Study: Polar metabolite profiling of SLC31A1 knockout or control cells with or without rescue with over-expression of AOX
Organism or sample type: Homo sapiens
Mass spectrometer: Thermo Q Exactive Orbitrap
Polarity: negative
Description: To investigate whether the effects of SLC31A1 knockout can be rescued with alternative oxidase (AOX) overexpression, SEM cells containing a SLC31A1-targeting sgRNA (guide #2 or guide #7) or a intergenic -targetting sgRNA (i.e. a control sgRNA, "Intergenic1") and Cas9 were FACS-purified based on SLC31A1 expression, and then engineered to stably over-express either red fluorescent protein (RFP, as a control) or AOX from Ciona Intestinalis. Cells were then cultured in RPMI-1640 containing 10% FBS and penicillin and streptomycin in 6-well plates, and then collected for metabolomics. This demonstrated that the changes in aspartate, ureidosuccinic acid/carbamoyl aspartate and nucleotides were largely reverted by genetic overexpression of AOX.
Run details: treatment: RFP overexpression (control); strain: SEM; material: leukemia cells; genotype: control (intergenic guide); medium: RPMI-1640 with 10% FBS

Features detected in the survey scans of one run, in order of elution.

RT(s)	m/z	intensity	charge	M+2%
486	394.069	1.5e5	-	-
486	298.026	1.5e5	-	-
486	317.016	1.5e5	-	-
486	350.042	1.4e5	-	-
486	309.083	1.4e5	-	-
486	260.050	1.3e5	-	-
487	365.054	8.7e5	1	-
487	384.051	1.6e5	-	-
487	160.025	1.4e6	-	-
487	317.033	7.0e5	1	24
487	288.041	6.7e5	-	-
487	144.965	5.5e5	-	-
487	285.026	4.1e5	-	-
487	299.022	3.3e5	-	-
487	371.047	3.2e5	-	-
487	379.070	2.5e5	-	-
487	358.040	2.4e5	-	-
487	321.083	1.9e5	1	-
487	403.062	1.8e5	-	-
487	425.094	1.7e5	-	-
487	389.053	1.5e5	-	-
487	230.067	1.5e5	-	-
487	441.090	1.4e5	-	-
487	284.054	1.3e5	-	-
487	248.078	1.2e5	-	-
487	406.071	1.2e5	-	-
487	246.034	1.1e5	-	-
487	398.059	1.0e5	-	-
489	155.001	1.0e6	-	-
489	235.046	7.9e5	-	-
489	140.983	5.8e5	-	-
489	334.059	4.5e5	-	-
489	172.025	2.5e5	-	-
489	279.072	2.0e5	-	-
489	339.047	1.9e5	-	-
489	369.014	1.3e5	-	-
489	401.057	1.3e5	-	-
489	353.090	1.3e5	-	-
489	413.021	1.1e5	-	-
489	382.064	9.8e4	-	-
489	363.076	9.5e4	-	-
490	336.047	1.3e6	-	-
490	152.989	1.1e6	-	-
490	276.988	5.1e5	-	-
490	260.993	4.8e5	-	-
490	364.041	4.3e5	-	-
490	586.993	4.3e5	-	-
490	353.054	3.9e5	1	-
490	133.014	3.7e5	-	-
490	362.054	2.7e5	-	-
490	350.976	2.6e5	-	-
490	292.068	2.5e5	-	-
490	333.063	2.2e5	-	-
490	316.037	2.0e5	-	-
490	365.073	1.9e5	-	-
490	405.085	1.7e5	-	-
490	162.970	1.6e5	-	-
490	407.063	1.6e5	-	-
490	350.055	1.5e5	-	-
490	378.998	1.5e5	-	-
490	461.075	1.3e5	-	-
490	326.072	1.2e5	-	-
490	540.989	1.1e5	-	-
490	391.068	1.0e5	-	-
490	321.065	9.8e4	-	-
490	274.001	9.7e4	-	-
490	367.089	9.5e4	-	-
490	245.078	8.8e4	-	-
490	353.009	8.7e4	-	-
490	434.066	8.6e4	-	-
490	275.014	8.2e4	-	-
490	380.065	8.1e4	-	-
490	255.015	8.0e4	-	-
490	296.016	8.0e4	-	-
492	139.985	9.2e5	-	-
492	373.079	8.2e5	-	-
492	135.035	7.4e5	-	-
492	311.052	2.4e5	-	-
492	86.001	2.4e5	-	-
492	363.094	2.1e5	-	-
492	162.041	2.0e5	-	-
492	246.023	1.7e5	-	-
492	111.020	1.5e5	-	-
492	467.085	1.5e5	-	-
492	280.984	1.3e5	-	-
492	325.079	1.2e5	-	-
492	397.080	1.2e5	-	-
492	222.992	1.2e5	-	-
492	246.061	9.5e4	-	-
492	409.044	9.5e4	-	-
492	346.060	7.8e4	-	-
492	233.056	7.8e4	-	-
492	546.959	7.6e4	-	-
492	229.959	7.3e4	-	-
493	351.038	3.8e5	-	-
493	206.031	3.2e5	-	-
493	179.020	2.8e5	-	-
493	267.072	2.1e5	-	-
493	116.035	2.1e5	-	-
493	249.043	2.1e5	-	-
493	348.057	1.6e5	-	-
493	477.069	1.4e5	-	-
493	202.973	1.3e5	-	-
493	375.075	1.2e5	-	-
493	290.070	1.1e5	-	-
493	349.022	1.1e5	-	-
493	487.096	1.0e5	-	-
493	230.987	1.0e5	-	-
493	377.053	9.5e4	-	-
493	286.920	8.9e4	-	-
493	283.068	8.8e4	-	-
493	459.100	8.3e4	-	-
493	361.059	8.0e4	-	-
493	347.003	7.8e4	-	-
493	433.063	7.7e4	-	-
493	325.059	7.3e4	-	-
493	359.063	7.1e4	-	-
495	305.052	8.7e5	-	-
495	151.004	5.0e5	-	-
495	163.032	3.3e5	-	-
495	155.035	2.7e5	-	-
495	253.057	2.7e5	-	-
495	113.024	2.7e5	-	-
495	233.031	2.2e5	-	-
495	229.036	1.8e5	-	-
495	361.041	1.2e5	-	-
495	515.090	1.2e5	-	-
495	283.046	1.0e5	-	-
495	418.996	8.9e4	-	-
495	303.050	8.1e4	-	-
495	469.084	7.3e4	-	-
496	250.029	1.0e5	-	-
496	112.986	5.4e5	-	-
496	135.072	3.8e5	-	-
496	174.013	1.8e5	-	-
496	423.079	1.7e5	-	-
496	163.080	1.6e5	-	-
496	307.032	1.6e5	-	-
496	349.078	1.5e5	1	-
496	356.056	1.2e5	-	-
496	381.031	1.1e5	-	-
496	330.062	9.9e4	-	-
496	225.041	9.2e4	-	-
496	431.065	8.6e4	-	-
496	421.080	8.1e4	-	-
496	330.021	7.9e4	-	-
496	333.028	7.2e4	-	-
496	353.037	6.7e4	-	-
498	169.014	1.0e6	-	-
498	135.025	6.1e5	-	-
498	100.040	4.1e5	-	-
498	327.057	3.0e5	-	-
498	349.040	2.7e5	-	-
498	381.050	2.0e5	-	-
498	207.051	1.4e5	-	-
498	305.033	1.2e5	-	-
498	319.079	1.1e5	-	-
498	156.030	1.0e5	-	-
498	378.049	9.8e4	-	-
498	321.028	9.0e4	-	-
498	290.089	8.5e4	-	-
498	489.089	8.0e4	-	-
498	284.268	7.7e4	-	-
498	109.041	7.1e4	-	-
498	535.112	7.1e4	-	-
498	485.093	6.6e4	-	-
499	144.969	3.8e5	-	-
499	141.019	2.6e5	-	-
499	127.999	2.4e5	-	-
499	264.073	2.2e5	-	-
499	153.031	2.0e5	-	-
499	273.073	1.9e5	-	-
499	351.075	1.5e5	-	-
499	135.056	1.5e5	-	-
499	96.977	1.4e5	-	-
499	162.013	1.3e5	-	-
499	325.042	1.2e5	-	-
499	263.089	1.1e5	-	-
499	274.000	1.0e5	-	-
499	213.041	1.0e5	-	-
499	495.080	9.7e4	-	-
499	236.050	8.8e4	-	-
499	187.098	7.3e4	-	-
501	164.989	2.1e5	-	-
501	134.990	2.1e5	-	-
501	200.020	1.7e5	-	-
501	199.991	1.3e5	-	-
501	308.982	1.0e5	-	-
501	350.976	8.0e4	-	-
501	280.029	7.4e4	-	-
501	335.028	7.3e4	-	-
502	155.000	9.2e5	-	-
502	237.062	9.0e5	-	-
502	135.026	5.4e5	-	-
502	201.052	4.9e5	-	-
502	144.966	4.5e5	-	-
502	171.139	2.0e5	-	-
502	215.056	2.0e5	-	-
502	123.009	2.0e5	-	-
502	593.101	1.9e5	-	-
502	292.087	1.2e5	-	-
502	144.002	1.1e5	-	-
502	262.057	8.8e4	-	-
502	384.051	7.1e4	-	-
502	397.100	6.6e4	-	-
504	71.014	1.3e6	-	-
504	231.062	3.8e5	1	-
504	135.023	2.7e5	-	-
504	308.099	2.1e5	-	-
504	166.054	1.4e5	-	-
504	144.995	1.4e5	-	-
504	173.046	1.3e5	-	-
504	239.004	1.3e5	-	-
504	411.098	1.2e5	-	-
504	395.047	1.1e5	-	-
504	309.082	1.1e5	-	-
504	380.091	1.0e5	-	-
504	161.036	1.0e5	-	-
504	165.997	9.3e4	-	-
504	279.037	9.0e4	-	-
504	166.999	8.3e4	-	-
504	420.085	7.3e4	-	-
505	336.064	1.0e6	-	-
505	371.020	6.6e5	1	-
505	165.020	4.6e5	-	-
505	369.086	3.9e5	-	-
505	329.073	2.4e5	-	-
505	233.067	2.2e5	-	-
505	255.992	1.6e5	-	-
505	269.014	1.6e5	-	-
505	161.046	1.4e5	-	-
505	93.035	1.4e5	-	-
505	368.090	1.2e5	-	-
505	216.015	1.1e5	-	-
505	238.065	1.1e5	-	-
505	242.176	1.0e5	-	-
505	354.057	9.4e4	-	-
505	325.024	9.2e4	-	-
505	497.095	9.1e4	-	-
505	124.988	9.1e4	-	-
505	607.940	8.9e4	-	-
505	408.086	7.4e4	-	-
507	164.982	3.9e5	-	-
507	234.062	3.1e5	-	-
507	200.998	2.4e5	-	-
507	72.993	2.4e5	-	-
507	211.002	2.0e5	-	-
507	196.055	1.7e5	-	-
507	345.067	1.6e5	-	-
507	112.999	1.5e5	-	-
507	158.994	1.5e5	-	-
507	381.031	1.5e5	-	-
507	118.030	1.5e5	-	-
507	114.056	1.5e5	-	-
507	146.024	1.2e5	-	-
507	364.069	1.1e5	-	-
507	230.987	8.7e4	-	-
507	100.012	8.4e4	-	-
507	244.986	7.9e4	-	-
507	355.070	6.8e4	-	-
507	461.114	6.7e4	-	-
507	601.127	6.6e4	-	-
508	378.067	9.6e4	-	-
508	203.020	1.1e6	-	-
508	118.051	9.6e5	-	-
508	291.072	7.7e5	-	-
508	168.013	6.9e5	-	-
508	193.036	3.3e5	-	-
508	123.061	2.4e5	-	-
508	96.009	1.5e5	-	-
508	116.983	1.3e5	-	-
508	126.020	1.2e5	-	-
508	513.090	9.9e4	-	-
508	293.176	9.4e4	-	-
508	238.979	9.1e4	-	-
508	369.045	9.0e4	-	-
508	269.030	9.0e4	-	-
508	329.052	8.2e4	-	-
508	370.089	7.9e4	-	-
510	331.088	3.6e5	-	-
510	355.034	1.1e5	1	-
510	144.969	5.4e5	-	-
510	357.068	4.6e5	-	-
510	125.024	3.8e5	-	-
510	333.046	3.5e5	-	-
510	187.023	2.2e5	-	-
510	147.021	1.9e5	-	-
510	343.034	1.8e5	-	-
510	207.051	1.6e5	-	-
510	379.051	1.5e5	-	-
510	313.067	1.3e5	-	-
510	144.999	1.3e5	-	-
510	274.057	1.2e5	-	-
510	402.014	1.1e5	-	-
510	317.051	1.1e5	-	-
510	237.125	1.1e5	-	-
510	333.083	1.0e5	-	-
510	451.023	8.3e4	-	-
510	303.466	8.3e4	-	-
510	200.020	7.1e4	-	-
510	251.078	6.8e4	-	-
511	353.071	4.0e5	1	-
511	137.025	2.3e5	-	-
511	221.031	1.9e5	-	-
511	222.999	1.7e5	-	-
511	230.067	8.8e4	-	-
511	211.025	8.6e4	-	-
511	353.018	8.5e4	-	-
511	433.062	7.5e4	-	-
511	338.094	6.9e4	-	-
511	239.060	6.7e4	-	-
513	165.097	5.4e5	-	-
513	145.061	5.1e5	-	-
513	312.066	4.4e5	-	-
513	223.046	2.7e5	-	-
513	351.094	2.2e5	1	40
513	145.003	1.6e5	-	-
513	375.058	1.1e5	-	-
513	134.989	9.2e4	-	-
513	273.061	7.3e4	-	-
513	383.986	6.9e4	-	-
514	165.049	8.2e5	1	-
514	145.021	8.1e5	-	-
514	461.075	6.6e5	-	-
514	121.030	5.5e5	-	-
514	439.149	5.0e5	1	-
514	439.091	3.1e5	-	-
514	120.999	2.4e5	-	-
514	165.053	2.1e5	-	-
514	148.033	1.9e5	-	-
514	183.000	1.8e5	-	-
514	215.033	1.8e5	-	-
514	371.047	1.5e5	-	-
514	143.072	1.4e5	-	-
514	163.062	1.2e5	-	-
514	438.094	1.2e5	-	-
514	140.035	1.2e5	-	-
514	227.202	1.2e5	-	-
514	215.020	1.1e5	-	-
514	144.002	1.1e5	-	-
514	138.986	9.8e4	-	-
514	389.053	9.6e4	-	-
514	451.091	9.3e4	-	-
514	431.065	9.2e4	-	-
514	275.014	8.9e4	-	-
514	495.079	7.9e4	-	-
514	445.100	7.8e4	-	-
514	225.041	7.0e4	-	-
514	465.089	6.8e4	-	-
514	271.058	6.7e4	-	-
516	154.062	4.5e5	-	-
516	163.074	4.2e5	-	-
516	266.060	3.8e5	1	-
516	164.983	2.7e5	-	-
516	419.064	2.6e5	1	-
516	191.039	1.8e5	-	-
516	422.144	1.6e5	1	-
516	86.025	1.5e5	-	-
516	216.015	1.4e5	-	-
516	142.015	1.3e5	-	-
516	121.041	1.1e5	-	-
516	405.030	9.2e4	-	-
516	397.080	8.2e4	-	-
516	229.083	8.0e4	-	-
516	408.061	7.5e4	-	-
516	469.083	6.7e4	-	-
517	364.058	6.3e5	-	-
517	383.047	5.4e5	1	-
517	91.022	4.2e5	-	-
517	213.982	4.1e5	-	-
517	363.038	2.6e5	-	-
517	292.073	2.6e5	-	-
517	193.008	2.5e5	-	-
517	381.085	1.9e5	-	-
517	460.078	1.8e5	-	-
517	448.123	1.1e5	-	-
517	381.031	1.1e5	-	-
517	293.069	1.1e5	-	-
517	380.065	9.7e4	-	-
517	399.024	7.4e4	-	-
519	263.002	7.2e4	-	-
519	418.069	7.2e4	-	-
519	192.023	1.1e6	-	-
519	171.007	9.7e5	-	-
519	88.040	8.9e5	-	-
519	664.120	4.7e5	1	-
519	242.080	3.8e5	1	-
519	76.970	3.6e5	-	-
519	343.043	3.4e5	-	-
519	256.096	3.0e5	-	-
519	383.065	2.6e5	-	-
519	122.991	2.3e5	-	-
519	143.108	2.2e5	-	-
519	199.171	1.6e5	-	-
519	84.009	1.6e5	-	-
519	127.040	1.5e5	-	-
519	226.018	1.3e5	-	-
519	371.084	1.0e5	-	-
519	289.057	9.6e4	-	-
519	331.556	9.0e4	-	-
